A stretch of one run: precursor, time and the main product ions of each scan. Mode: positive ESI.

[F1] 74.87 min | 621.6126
tall [> 50 %] | 365.4189
medium [15–50 %] | 604.4362, 603.5009, 347.3629, 309.2625, 297.3018, 281.3355, 253.2860, 239.1678, 225.2847, 211.1938, 197.1590, 183.1355, 169.0428, 155.1257, 141.0709
short [≤ 15 %] | 565.4736, 291.3034, 263.2330, 137.1129, 127.0591, 113.0820

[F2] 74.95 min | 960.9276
tall [> 50 %] | 687.6610, 661.6550
medium [15–50 %] | 944.0110, 605.6254, 603.6426, 577.5828
short [≤ 15 %] | 829.9625, 761.7731, 689.8007, 675.6789, 663.7849, 660.6829, 659.6570, 633.8019, 631.6880, 615.7902, 604.6129, 579.7466, 575.5449, 549.7704, 435.4968, 287.1317

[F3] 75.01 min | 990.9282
tall [> 50 %] | 717.7317, 691.7362, 689.7265, 605.5895, 577.5867
medium [15–50 %] | 663.8017
short [≤ 15 %] | 973.9550, 661.7639, 579.5902

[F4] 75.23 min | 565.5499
tall [> 50 %] | 309.3120
medium [15–50 %] | 547.5504, 341.3260, 297.2477, 291.2823, 281.3166, 253.2758, 239.2167, 183.2058, 169.1880
short [≤ 15 %] | 548.3777, 509.3591, 505.4084, 327.3620, 325.3596, 313.7769, 282.2996, 257.2091, 197.2303, 141.1248, 127.1407, 113.0503

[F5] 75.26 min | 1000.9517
tall [> 50 %] | 701.8213
medium [15–50 %] | 984.0225, 983.4123, 982.4637, 937.9396, 812.4105, 699.6047, 675.7958, 650.6634, 633.7459, 629.5737, 603.5149
short [≤ 15 %] | 963.0267, 919.5676, 918.5555, 745.8318, 726.8224, 686.3982, 673.6889, 656.9036, 646.7988, 523.5557

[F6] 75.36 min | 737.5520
tall [> 50 %] | 737.5557
medium [15–50 %] | 719.5857, 263.2939
short [≤ 15 %] | 720.4641, 702.5750, 665.1595, 663.7350, 636.4406, 625.7145, 613.6353, 598.0082, 591.5719, 555.5007, 476.2725, 475.3538, 473.4358, 341.2052, 331.1924, 303.0710, 291.1615, 214.9093, 155.0347

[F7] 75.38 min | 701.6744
tall [> 50 %] | 419.4481, 373.4417
medium [15–50 %] | 683.5851, 401.4253, 363.3803, 233.2673
short [≤ 15 %] | 684.6073, 640.4625, 364.1682, 351.3527, 345.4275, 321.2763, 319.3064, 307.2958, 275.1631, 221.1787, 219.1978, 205.2074, 184.0709, 177.1232, 151.1412, 149.1677

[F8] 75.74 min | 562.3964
tall [> 50 %] | 544.4748
medium [15–50 %] | 545.5687
short [≤ 15 %] | 554.5289, 553.8559, 550.2773, 532.6527, 527.4896, 504.8856, 464.4598, 455.3382, 437.3269, 432.4689, 427.0937, 421.3524, 341.1473, 315.2552, 314.3323, 308.3418, 306.3002, 279.3137, 150.1705, 130.0185

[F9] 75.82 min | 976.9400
tall [> 50 %] | 959.4061, 703.7625, 675.6658
medium [15–50 %] | 960.1920, 934.0512, 916.3181, 866.2436, 841.0312, 703.0257, 689.7050, 677.8248, 657.6745, 635.7119, 605.5965, 591.7779, 589.7765, 579.8616, 527.4168, 329.9201, 302.9804
short [≤ 15 %] | 691.7589, 577.6920

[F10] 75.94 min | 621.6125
tall [> 50 %] | 365.2993, 239.2442
medium [15–50 %] | 603.5972, 347.4046, 309.2709, 297.3383, 253.2560, 225.1746, 211.1686, 197.1956, 183.1933, 169.1143, 155.2037
short [≤ 15 %] | 613.0829, 605.5911, 604.5248, 565.5126, 240.0979, 221.1355, 151.1843, 141.1526, 127.1515

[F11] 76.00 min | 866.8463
tall [> 50 %] | 782.6226, 593.5997, 579.5612, 565.6055
medium [15–50 %] | 849.6215, 848.5343, 625.6152, 607.5609
short [≤ 15 %] | 824.3477, 808.7092, 621.7325, 613.5706, 595.5368, 591.6970, 585.6423, 578.6805, 567.6195, 566.5989, 537.6489, 511.1461, 510.4056, 509.4359

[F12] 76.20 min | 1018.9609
tall [> 50 %] | 719.7344, 717.7188, 605.5899
medium [15–50 %] | 745.7609, 691.7035, 689.6965, 633.6814
short [≤ 15 %] | 1001.9923, 933.7037, 718.7043, 663.6874, 661.6539, 635.7119, 606.5644, 577.6069

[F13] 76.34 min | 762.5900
tall [> 50 %] | 184.0165
medium [15–50 %] | 185.0506
short [≤ 15 %] | 744.7128, 719.5535, 622.4661, 621.5316, 577.6163, 476.3286, 385.4218, 378.3390, 186.0127

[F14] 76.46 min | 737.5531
tall [> 50 %] | 663.5546, 263.2591
medium [15–50 %] | 720.4635, 719.7006, 664.5212, 625.5281, 613.6717, 611.5621, 475.3555
short [≤ 15 %] | 681.4686, 677.5739, 649.7676, 601.5047, 591.6880, 520.2279, 455.2803, 432.1748, 401.2766, 385.1710, 360.1821, 184.0589, 163.1918

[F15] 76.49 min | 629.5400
tall [> 50 %] | 341.2807
medium [15–50 %] | 345.3451, 343.2928, 342.2796
short [≤ 15 %] | 612.5101, 611.4233, 573.6438, 555.6435, 339.3476, 327.1635, 289.2131, 285.3188, 271.2093, 269.2071, 267.2005, 215.2415, 203.1777, 201.2292, 175.1218, 173.1492, 163.1649, 145.0755

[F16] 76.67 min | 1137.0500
tall [> 50 %] | 863.8646, 862.8982
medium [15–50 %] | 835.8499, 834.8718
short [≤ 15 %] | 861.8180, 833.8939

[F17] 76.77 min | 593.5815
tall [> 50 %] | 585.1168
medium [15–50 %] | 576.6266, 575.5585, 458.9189, 337.3714, 319.3593, 211.1719, 155.1909
short [≤ 15 %] | 585.9117, 577.3126, 540.9047, 452.3362, 355.8693, 353.4176, 343.7721, 327.3016, 325.3848, 310.3422, 239.2648, 225.2461, 197.2455, 127.1013

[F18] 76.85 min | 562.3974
tall [> 50 %] | 544.5490
medium [15–50 %] | 545.4457, 280.2867
short [≤ 15 %] | 553.8222, 532.6009, 526.5258, 506.7919, 488.6620, 481.5611, 475.3298, 463.6814, 430.3951, 426.0264, 421.4750, 404.8470, 377.2703, 340.2586, 282.3051, 264.2234, 251.1856, 244.2423, 238.1872

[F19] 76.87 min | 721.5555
tall [> 50 %] | 606.4496, 184.0805
medium [15–50 %] | 704.4097, 661.5101, 595.2960, 185.0497
short [≤ 15 %] | 605.2068, 597.6306, 596.3562, 581.4590, 580.6145, 578.6251, 570.3120, 501.3951, 483.4067, 469.2415, 455.6903, 427.3372, 397.2042, 351.3414, 343.3024, 186.0257

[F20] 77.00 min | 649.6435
tall [> 50 %] | 649.6408
medium [15–50 %] | 632.6252, 631.7210, 393.4662, 375.3733, 337.3753, 297.2407, 267.2856, 239.2260
short [≤ 15 %] | 633.3814, 392.4544, 384.3828, 295.3279, 253.1728, 211.2408, 197.2345, 184.2159, 183.2131, 169.1882, 155.1225, 141.1372, 139.0936

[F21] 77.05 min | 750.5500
tall [> 50 %] | 390.3185, 364.2421
medium [15–50 %] | 732.5756, 609.4889, 392.3062, 387.3422, 361.3278
short [≤ 15 %] | 733.5988, 715.5226, 707.6454, 626.7734, 556.5396, 510.4274, 479.3597, 391.0633, 386.3103, 366.4461, 365.3181, 359.2874, 266.2423, 184.9937, 183.9994

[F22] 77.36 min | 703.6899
tall [> 50 %] | 184.0415
medium [15–50 %] | 685.6367, 364.2418
short [≤ 15 %] | 695.2903, 419.3951, 401.4899, 393.3324, 391.4066, 373.4091, 365.2155, 363.3987, 340.3349, 339.2896

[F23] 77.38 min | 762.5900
tall [> 50 %] | 184.0179
medium [15–50 %] | 577.5997, 185.0407
short [≤ 15 %] | 745.5936, 744.2277, 719.5151, 621.5483, 605.5845, 378.3079, 186.0857

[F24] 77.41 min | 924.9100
tall [> 50 %] | 907.8757, 579.6158
medium [15–50 %] | 665.5904, 651.5656, 625.5417, 577.6121
short [≤ 15 %] | 909.3381, 906.7463, 889.7594, 888.6118, 850.7589, 737.6836, 643.5190, 623.5896, 605.5825, 603.5486, 593.2003, 585.5798, 515.5967, 302.9918, 299.0558, 282.9478

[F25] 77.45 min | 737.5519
tall [> 50 %] | 263.2865
medium [15–50 %] | 719.6603, 663.5809, 644.4406, 625.5423, 613.4791, 602.6281, 601.5891, 466.4603, 184.0437
short [≤ 15 %] | 695.5928, 627.3990, 577.4900, 565.2509, 519.4341, 475.2295, 473.3058, 443.1575, 431.4568, 425.3521, 341.3079, 219.1761

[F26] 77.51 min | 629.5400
tall [> 50 %] | 341.3162
medium [15–50 %] | 345.2686, 343.3157, 342.3083
short [≤ 15 %] | 612.5428, 611.6504, 555.6230, 396.3692, 327.2743, 289.1703, 271.2639, 270.2946, 269.1192, 267.2688, 205.2463, 203.1071, 201.2349, 189.1997, 175.1569, 173.1389, 163.1799, 145.0422

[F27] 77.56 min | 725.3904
tall [> 50 %] | 666.6183, 365.3130, 364.2729, 351.3018
medium [15–50 %] | 708.4463, 707.5899, 627.6720, 362.2433, 361.3261, 333.3855
short [≤ 15 %] | 716.0936, 706.7828, 690.6138, 682.5598, 680.4463, 664.6901, 653.9818, 626.8694, 601.6352, 584.7208, 340.0085, 266.2034

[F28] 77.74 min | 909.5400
tall [> 50 %] | 649.5643
medium [15–50 %] | 282.9869
short [≤ 15 %] | 667.6580, 627.5412, 625.5551, 287.0137

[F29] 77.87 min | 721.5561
tall [> 50 %] | 606.4150, 595.4495, 184.1306
medium [15–50 %] | 704.6669, 703.9929, 661.4752, 597.5384, 185.1261
short [≤ 15 %] | 711.1841, 677.7450, 659.7734, 605.5658, 596.2177, 575.8802, 478.5031, 404.9185, 391.3738, 386.3161, 341.3301, 333.2430, 324.2691, 309.2839

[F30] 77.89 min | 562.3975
tall [> 50 %] | 544.5929
medium [15–50 %] | 545.4513, 535.1320, 517.5187, 490.3198
short [≤ 15 %] | 542.2335, 520.2444, 502.3524, 485.1710, 446.3161, 418.5057, 399.2896, 392.4023, 367.8179, 322.3221, 312.3573, 310.7642, 279.2990, 263.2426, 256.3018, 249.2690, 230.2516

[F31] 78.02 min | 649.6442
tall [> 50 %] | 649.6417
medium [15–50 %] | 632.7034, 631.7405
short [≤ 15 %] | 633.6077, 619.8416, 593.4338, 548.3892, 410.7217, 348.3861, 339.3293, 337.4036, 309.3756, 267.2809, 265.2816, 264.2901, 253.3120, 239.2349, 225.2791, 223.1885, 197.2547, 169.0722, 141.1774

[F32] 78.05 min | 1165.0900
tall [> 50 %] | 891.9304, 890.9729, 863.8615
medium [15–50 %] | 862.9391
short [≤ 15 %] | 889.9158, 861.8398

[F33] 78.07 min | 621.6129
tall [> 50 %] | 604.4861, 603.3907, 365.2880, 225.2156
medium [15–50 %] | 589.4958, 577.7811, 575.3826, 565.3885, 561.4592, 560.2322, 559.2073, 537.5215, 527.4210, 505.9703, 467.4441, 459.2770, 383.4206, 347.4076, 297.3051, 293.1793, 247.1955, 237.0206

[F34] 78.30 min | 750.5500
tall [> 50 %] | 390.2766, 364.3161
medium [15–50 %] | 732.6714, 609.6635, 392.3514, 387.2963
short [≤ 15 %] | 741.5087, 733.8287, 707.5473, 645.6937, 626.6854, 510.3006, 484.3084, 479.5392, 407.3420, 386.1566, 365.3976, 361.2289, 359.2946, 266.2748, 241.1479, 184.0583

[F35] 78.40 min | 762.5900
tall [> 50 %] | 184.0275
medium [15–50 %] | 577.5761, 185.0430
short [≤ 15 %] | 751.1935, 745.5573, 744.5629, 719.7353, 703.5318, 621.6050, 496.3276, 385.4285, 186.0208

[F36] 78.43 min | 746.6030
tall [> 50 %] | 605.6118, 184.0275
medium [15–50 %] | 703.5229
short [≤ 15 %] | 729.5865, 728.5583, 704.5826, 649.6615, 185.0459

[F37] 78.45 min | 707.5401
tall [> 50 %] | 184.0183
medium [15–50 %] | 581.4167, 185.0526
short [≤ 15 %] | 689.7131, 672.6882, 663.4717, 661.5350, 651.4807, 623.5433, 621.6143, 592.4910, 583.6097, 566.8830, 524.6860, 507.6849, 501.2296, 499.6051, 437.4966, 368.2167, 355.2281, 284.1812, 185.9436

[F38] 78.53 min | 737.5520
tall [> 50 %] | 719.7179, 663.5289, 263.2434
medium [15–50 %] | 622.5962, 613.7315, 583.5278, 527.3676, 475.3878, 184.0466
short [≤ 15 %] | 720.6513, 702.6001, 681.7158, 625.6614, 611.6142, 608.5816, 601.5630, 596.5379, 591.6736, 518.4010, 362.3381, 301.3072, 187.1174

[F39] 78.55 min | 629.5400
tall [> 50 %] | 341.3001
medium [15–50 %] | 345.3195, 343.3643, 342.2898
short [≤ 15 %] | 612.4740, 555.5845, 346.3372, 327.3158, 289.2012, 271.2127, 267.3069, 233.2084, 217.2487, 205.1745, 189.1729, 175.1683, 163.2017, 161.1444, 145.1404

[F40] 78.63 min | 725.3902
tall [> 50 %] | 666.5302, 365.2363, 364.3318
medium [15–50 %] | 708.4700, 707.6603, 362.3400, 361.3404, 351.3914
short [≤ 15 %] | 717.5917, 706.6439, 682.7002, 667.4980, 630.5686, 627.5938, 601.6239, 579.6892, 460.4597, 453.2653, 365.8632, 340.0228, 333.3607, 267.2615

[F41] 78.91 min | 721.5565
tall [> 50 %] | 595.4932, 184.0541
medium [15–50 %] | 704.5236, 661.4961, 606.4602, 185.0774
short [≤ 15 %] | 703.5621, 676.7104, 623.5387, 616.5872, 597.6074, 580.5555, 551.1914, 497.2643, 495.3986, 483.3837, 469.3226, 464.3606, 447.4386, 433.7294, 421.2831, 277.7326

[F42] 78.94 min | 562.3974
tall [> 50 %] | 544.4067
medium [15–50 %] | 545.5192
short [≤ 15 %] | 547.6929, 534.7111, 532.3348, 526.5519, 502.5214, 475.5058, 459.2221, 450.4591, 442.9323, 403.3109, 340.2643, 317.1769, 305.3370, 283.2473, 281.2658, 280.2607, 279.2509, 255.1874, 232.1828, 124.0462

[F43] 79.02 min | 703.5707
tall [> 50 %] | 184.0404
medium [15–50 %] | 685.6962, 364.2421
short [≤ 15 %] | 695.2523, 686.5867, 651.5634, 605.5939, 365.2325, 340.2216, 339.3249

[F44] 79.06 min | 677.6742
tall [> 50 %] | 660.4724, 659.6649, 393.4650
medium [15–50 %] | 661.4552, 621.4695, 617.5457, 375.4332, 325.3181, 253.1129, 239.1848, 225.2810, 197.2247, 169.1393, 141.1338
short [≤ 15 %] | 622.4464, 565.5485, 548.5967, 541.1459, 263.2591, 184.0508, 183.1710, 155.1747

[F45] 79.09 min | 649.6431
tall [> 50 %] | 632.6154, 631.5908, 393.4175
medium [15–50 %] | 593.4691, 339.3349, 253.2769, 239.2616, 225.1877, 197.2117, 169.1859, 141.1411
short [≤ 15 %] | 619.6584, 594.5372, 515.6018, 384.4652, 367.2981, 361.2981, 347.4161, 267.1387, 264.3291, 249.2319, 155.1304

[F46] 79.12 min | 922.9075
tall [> 50 %] | 577.6637
medium [15–50 %] | 906.0760, 905.4061, 663.7162
short [≤ 15 %] | 888.0165, 840.7151, 837.6535, 829.7916, 677.6958, 661.7336, 649.4554, 623.5944, 607.6085, 603.7048, 593.7226, 592.6937, 525.6039, 523.5541, 313.2930, 299.0948, 287.0287, 283.1327

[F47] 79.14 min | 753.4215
tall [> 50 %] | 735.7006, 393.2978, 392.2897, 379.3962
medium [15–50 %] | 736.4504, 710.6335, 612.5342, 364.3278, 362.2629, 361.4374
short [≤ 15 %] | 709.8297, 694.6260, 693.4434, 629.6434, 586.4226, 390.4080, 389.3925, 380.1035, 365.3936, 363.4185, 340.0596, 271.2325

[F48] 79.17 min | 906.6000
tall [> 50 %] | 607.6663, 605.5513
medium [15–50 %] | 821.6062, 633.6491, 606.6759, 604.6202
short [≤ 15 %] | 889.7949, 847.6138, 825.4250, 811.7062, 791.8719, 775.6514, 646.6219, 645.5717, 624.6876, 623.5562, 609.6902, 603.5638, 578.5163, 429.1114, 287.0009, 280.1011

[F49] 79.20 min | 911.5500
tall [> 50 %] | 651.5560
medium [15–50 %] | 283.0089
short [≤ 15 %] | 893.5605, 669.5047, 650.5767, 649.7131, 629.5811, 628.6315, 627.4421

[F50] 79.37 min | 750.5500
tall [> 50 %] | 390.2535, 387.2557, 364.3218
medium [15–50 %] | 732.5516, 609.6231, 392.3222, 361.3775
short [≤ 15 %] | 707.5773, 706.5381, 663.5372, 626.6226, 366.2935, 365.3647, 359.3887, 184.1343

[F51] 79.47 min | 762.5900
tall [> 50 %] | 184.0273
medium [15–50 %] | 577.5800, 185.0655
short [≤ 15 %] | 744.6365, 719.5663, 621.6708, 578.5909, 497.4053, 378.3373, 186.1069

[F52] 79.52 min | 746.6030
tall [> 50 %] | 605.5717, 184.0185
short [≤ 15 %] | 729.6227, 704.5217, 703.5042

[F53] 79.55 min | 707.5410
tall [> 50 %] | 184.0091
medium [15–50 %] | 185.0135
short [≤ 15 %] | 690.5333, 689.5365, 647.5145, 636.7664, 634.4539, 629.5109, 609.9157, 592.4498, 583.5347, 581.5428, 580.4950, 579.4620, 572.1733, 559.2499, 529.3773, 524.5331, 471.3283, 451.3844, 397.3954, 186.1394

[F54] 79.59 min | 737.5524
tall [> 50 %] | 719.6100, 663.6950, 263.2988
medium [15–50 %] | 613.6706, 602.5165, 601.5603, 591.5700, 493.4832, 475.2957, 455.3372, 419.3006, 245.2634
short [≤ 15 %] | 720.5266, 681.6323, 621.3520, 608.4329, 607.5891, 463.3405, 376.2855, 359.3834, 303.3112, 211.0269

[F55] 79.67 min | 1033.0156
tall [> 50 %] | 1025.6954
medium [15–50 %] | 1015.2222, 1003.3879, 986.8506, 948.5181, 947.6729, 889.2150, 853.9619, 733.8873
short [≤ 15 %] | 931.5215, 919.6835, 910.5808, 902.1142, 896.9390, 851.6911, 804.9346, 760.1652, 745.3812, 677.7449, 664.3970, 661.7115, 648.6240

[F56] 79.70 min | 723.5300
tall [> 50 %] | 599.5638
medium [15–50 %] | 706.5781, 705.6302, 664.5746, 597.4609
short [≤ 15 %] | 689.4495, 688.0624, 680.4771, 625.6840, 608.6140, 607.8039, 600.4835, 583.6977, 577.5440, 545.5206, 387.1170, 365.3329, 364.2966, 360.3828, 359.3047, 337.2635, 249.3062

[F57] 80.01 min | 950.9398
tall [> 50 %] | 933.7772, 605.6803, 603.4807
medium [15–50 %] | 705.8721, 695.7260, 691.5918, 677.8016, 651.5171, 649.7332
short [≤ 15 %] | 891.8580, 890.9974, 865.6852, 846.6891, 826.9752, 792.5619, 683.6490, 668.4767, 595.6874, 581.4512, 580.6838, 489.4435, 385.1663

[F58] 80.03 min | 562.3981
tall [> 50 %] | 545.4781, 544.5435
medium [15–50 %] | 535.1664, 527.2756, 503.0048, 502.2841, 418.4680, 340.6666, 338.7789, 255.1720, 165.0615
short [≤ 15 %] | 552.0840, 509.0027, 475.2062, 450.1300, 436.8119, 426.1178, 300.1637, 293.2386, 245.2408, 238.2430, 177.1820

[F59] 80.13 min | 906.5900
tall [> 50 %] | 821.5569, 607.6884, 605.7177
medium [15–50 %] | 889.7972, 646.6315, 624.6549, 606.7095, 604.8203, 577.5776
short [≤ 15 %] | 770.7227, 747.6602, 739.7070, 633.7000, 632.6544, 619.7023, 608.6828, 593.5774, 579.5607, 551.5886, 549.5798, 429.1034, 287.0958

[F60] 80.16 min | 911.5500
tall [> 50 %] | 651.5785
medium [15–50 %] | 629.6204, 283.0135
short [≤ 15 %] | 669.6782, 652.3109, 650.6402, 649.6326, 443.3561

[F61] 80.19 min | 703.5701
tall [> 50 %] | 184.0209
medium [15–50 %] | 685.6921
short [≤ 15 %] | 695.3502, 686.5747, 605.6160, 365.3185, 364.3346, 339.4192, 184.9990

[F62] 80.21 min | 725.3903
tall [> 50 %] | 707.5918, 666.5912, 365.2919, 364.2729, 351.4244
medium [15–50 %] | 708.5302, 362.3024, 361.3021
short [≤ 15 %] | 706.7202, 689.6188, 682.5443, 665.5162, 627.6319, 613.4661, 601.5556, 599.3843, 592.3676, 584.5340, 579.6373, 542.6375, 340.0416, 203.2351

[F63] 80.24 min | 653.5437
tall [> 50 %] | 635.6996, 341.4220
medium [15–50 %] | 636.5515, 634.8460, 593.3179, 578.5396, 370.3625, 369.3234, 367.3143, 313.2590, 311.2613, 295.2817, 213.2496, 201.2108, 189.2024, 187.2036, 171.1620, 169.1727, 159.1494, 157.1174, 153.1005, 145.0934

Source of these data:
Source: Homo sapiens
MS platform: LTQ Orbitrap Velos
Preparation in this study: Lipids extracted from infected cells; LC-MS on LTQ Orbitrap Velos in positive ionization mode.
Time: 24 h post-infection
Treatment: icSARS-CoV delta ORF6 mutant infection
Dose: MOI 5
Material: cells
Method: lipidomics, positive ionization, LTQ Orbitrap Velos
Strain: 2B4
Project: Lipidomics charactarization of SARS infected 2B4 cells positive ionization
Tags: proteomics
MassIVE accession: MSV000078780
